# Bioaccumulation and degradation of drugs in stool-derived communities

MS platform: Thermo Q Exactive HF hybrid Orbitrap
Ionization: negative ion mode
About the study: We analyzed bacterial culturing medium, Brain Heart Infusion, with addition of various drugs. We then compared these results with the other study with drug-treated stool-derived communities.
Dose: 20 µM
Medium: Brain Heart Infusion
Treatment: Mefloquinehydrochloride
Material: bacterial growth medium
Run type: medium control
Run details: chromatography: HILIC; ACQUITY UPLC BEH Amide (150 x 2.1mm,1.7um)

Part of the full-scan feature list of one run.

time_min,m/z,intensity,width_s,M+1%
1.61,239.015,2.1e5,11,-
1.61,257.114,2.0e5,7,-
1.61,87.023,1.9e5,5,-
1.61,314.136,1.8e5,8,-
1.61,331.022,1.6e5,11,-
1.61,522.177,1.5e5,4,-
1.61,193.017,1.3e5,6,-
1.61,437.124,1.3e5,4,-
1.61,160.061,1.1e6,6,-
1.61,254.089,1.1e6,4,-
1.61,393.134,8.5e5,5,20
1.61,239.077,8.4e5,3,-
1.61,188.056,8.2e5,12,-
1.61,218.959,7.5e5,5,-
1.61,191.001,3.9e5,5,-
1.61,175.061,3.2e5,3,-
1.61,446.215,2.9e5,4,-
1.61,187.022,2.5e5,4,-
1.61,461.087,2.2e5,4,-
1.61,313.131,2.2e5,5,-
1.61,263.104,2.0e5,5,-
1.61,347.146,2.0e5,4,-
1.61,174.022,1.9e5,5,-
1.61,403.172,1.9e5,8,-
1.61,286.061,1.8e5,2,-
1.61,73.029,1.8e5,5,-
1.61,294.119,1.7e5,7,-
1.61,134.483,1.7e5,2,-
1.61,330.052,1.7e5,2,-
1.61,238.072,1.7e5,2,-
1.61,87.022,1.7e5,7,-
1.61,460.230,1.5e5,11,-
1.61,583.172,1.5e5,5,-
1.61,229.065,1.3e5,3,-
1.62,277.096,1.0e6,8,15
1.62,180.052,4.9e5,4,-
1.62,222.063,4.9e5,4,-
1.62,268.105,4.7e5,5,-
1.62,170.023,4.2e5,4,-
1.62,197.042,3.9e5,5,-
1.62,440.166,3.8e5,11,28
1.62,341.044,3.0e5,5,-
1.62,383.144,2.4e5,3,-
1.62,189.040,2.2e5,5,-
1.62,133.611,2.0e5,3,-
1.62,402.188,1.7e5,4,-
1.62,653.352,1.6e5,4,-
1.62,155.011,1.6e5,5,-
1.62,359.136,1.6e5,4,-
1.62,240.071,1.6e5,3,-
1.62,415.082,1.5e5,4,-
1.62,242.174,1.5e5,4,-
1.62,139.006,1.5e5,4,-
1.62,183.077,1.3e5,7,-
1.63,129.019,7.1e5,9,-
1.63,469.231,7.0e5,5,-
1.63,325.081,5.4e5,7,-
1.63,372.160,3.9e5,5,-
1.63,614.287,2.6e5,4,-
1.63,129.038,1.5e5,7,-
1.63,317.088,1.5e5,4,-
1.63,60.279,6.7e5,5,-
1.63,285.055,4.9e5,5,-
1.63,107.035,2.7e5,4,-
1.63,120.811,1.9e5,4,-
1.63,779.293,1.8e5,2,-
1.63,327.078,1.8e5,8,-
1.63,621.326,1.6e5,5,-
1.64,116.034,1.5e6,3,-
1.64,60.280,6.8e5,5,-
1.64,387.050,5.1e5,5,-
1.64,242.116,5.0e5,6,-
1.64,376.174,4.4e5,4,-
1.64,374.172,2.7e5,6,-
1.64,127.000,2.7e5,3,-
1.64,395.077,2.1e5,4,-
1.64,527.182,2.0e5,3,-
1.64,209.066,1.6e5,20,-
1.64,339.097,1.5e5,5,-
1.64,313.032,1.4e5,6,-
1.64,172.020,1.3e5,4,-
1.64,419.149,1.3e5,4,-
1.65,197.129,1.3e6,5,9
1.65,167.055,4.0e5,4,-
1.65,505.229,3.5e5,6,-
1.65,119.038,2.7e5,6,-
1.65,616.299,1.8e5,5,-
1.65,224.006,1.5e5,7,-
1.65,491.215,1.3e5,5,-
1.66,241.055,4.5e5,4,-
1.66,220.098,4.3e5,6,-
1.66,309.107,2.8e5,5,-
1.66,529.125,2.2e5,4,-
1.66,358.162,2.2e5,4,-
1.66,217.054,1.9e5,5,-
1.67,237.007,3.1e5,5,-
1.67,570.242,2.7e5,4,-
1.67,288.109,2.5e5,5,-
1.67,373.089,2.3e5,5,-
1.67,121.297,1.8e5,4,-
1.67,121.299,1.6e5,3,-
1.68,495.118,8.8e5,3,29
1.68,518.226,5.4e5,3,27
1.68,404.131,3.9e5,4,-
1.68,140.035,3.6e5,7,-
1.68,329.021,3.1e5,4,-
1.68,285.019,2.9e5,4,-
1.68,252.088,2.4e5,11,-
1.68,416.131,2.4e5,4,-
1.68,389.062,2.2e5,4,-
1.68,494.122,2.1e5,4,-
1.68,468.076,1.6e5,5,-
1.68,460.121,1.5e5,3,-
1.68,381.020,1.3e5,9,-
1.68,327.024,1.1e6,5,-
1.68,333.094,8.2e5,4,-
1.68,110.024,8.0e5,4,-
1.68,471.174,3.2e5,4,-
1.68,381.061,3.1e5,5,-
1.68,299.034,3.0e5,7,-
1.68,152.035,3.0e5,4,-
1.68,534.294,2.5e5,4,-
1.68,181.036,1.9e5,4,-
1.68,432.126,1.8e5,3,-
1.68,487.114,1.8e5,3,-
1.68,475.103,1.4e5,2,-
1.69,342.987,1.2e6,4,13
1.69,200.056,7.6e5,4,-
1.69,60.766,7.5e5,4,-
1.69,60.765,5.4e5,5,-
1.69,244.059,5.4e5,4,-
1.69,452.131,5.2e5,4,-
1.69,72.268,5.2e5,3,-
1.69,72.266,4.4e5,3,-
1.69,388.993,4.0e5,3,-
1.69,311.050,3.3e5,5,-
1.69,421.093,3.0e5,4,-
1.69,489.184,2.7e5,3,-
1.69,413.183,2.6e5,3,-
1.69,459.174,2.6e5,3,-
1.69,371.071,2.2e5,3,-
1.69,487.133,2.1e5,3,-
1.69,542.226,2.0e5,3,-
1.69,360.998,1.6e5,4,-
1.69,166.050,1.5e5,2,-
1.69,453.082,1.5e5,2,-
1.69,66.143,1.3e5,3,-
1.70,379.082,4.6e5,3,-
1.70,385.089,3.8e5,3,-
1.70,341.040,2.5e5,4,-
1.70,507.140,2.2e5,3,-
1.70,361.089,2.1e5,5,-
1.70,504.184,1.9e5,3,-
1.70,235.003,1.6e5,2,-
1.70,496.158,1.4e5,3,-
1.70,89.265,1.3e5,3,-
1.70,544.169,1.3e6,3,30
1.70,347.073,1.1e6,4,-
1.70,448.158,7.3e5,4,26
1.70,339.065,5.5e5,4,-
1.70,518.145,5.3e5,3,-
1.70,405.115,4.7e5,4,-
1.70,451.067,4.7e5,3,-
1.70,92.024,4.2e5,5,-
1.70,153.030,2.2e5,5,-
1.70,299.016,2.0e5,11,-
1.70,391.136,1.7e5,3,-
1.70,472.103,1.6e5,5,-
1.70,421.068,1.5e5,4,-
1.70,517.215,1.4e5,3,-
1.71,379.101,1.2e6,3,15
1.71,322.105,8.1e5,4,-
1.71,244.082,7.6e5,6,24
1.71,136.028,5.1e5,4,-
1.71,208.061,4.3e5,8,-
1.71,118.040,4.2e5,5,-
1.71,493.126,2.1e5,4,-
1.71,100.003,1.9e5,12,-
1.71,89.264,1.4e5,4,-
1.71,114.055,1.4e5,14,-
1.71,173.926,1.4e5,6,-
1.71,245.077,1.3e5,4,-
1.72,354.106,6.5e5,6,-
1.72,262.039,6.5e5,6,-
1.72,263.071,6.2e5,5,-
1.72,260.114,5.5e5,6,-
1.72,435.119,4.3e5,3,-
1.72,317.978,3.6e5,5,-
1.72,503.200,3.6e5,5,-
1.72,412.020,3.2e5,5,-
1.72,273.109,3.0e5,11,-
1.72,103.003,2.9e5,10,-
1.72,335.111,2.7e5,3,-
1.72,296.125,2.4e5,4,-
1.72,349.127,2.2e5,2,-
1.72,234.956,2.1e5,4,-
1.72,437.241,1.9e5,13,-
1.72,132.029,1.6e5,8,-
1.72,617.229,1.6e5,7,-
1.72,313.199,1.6e5,4,-
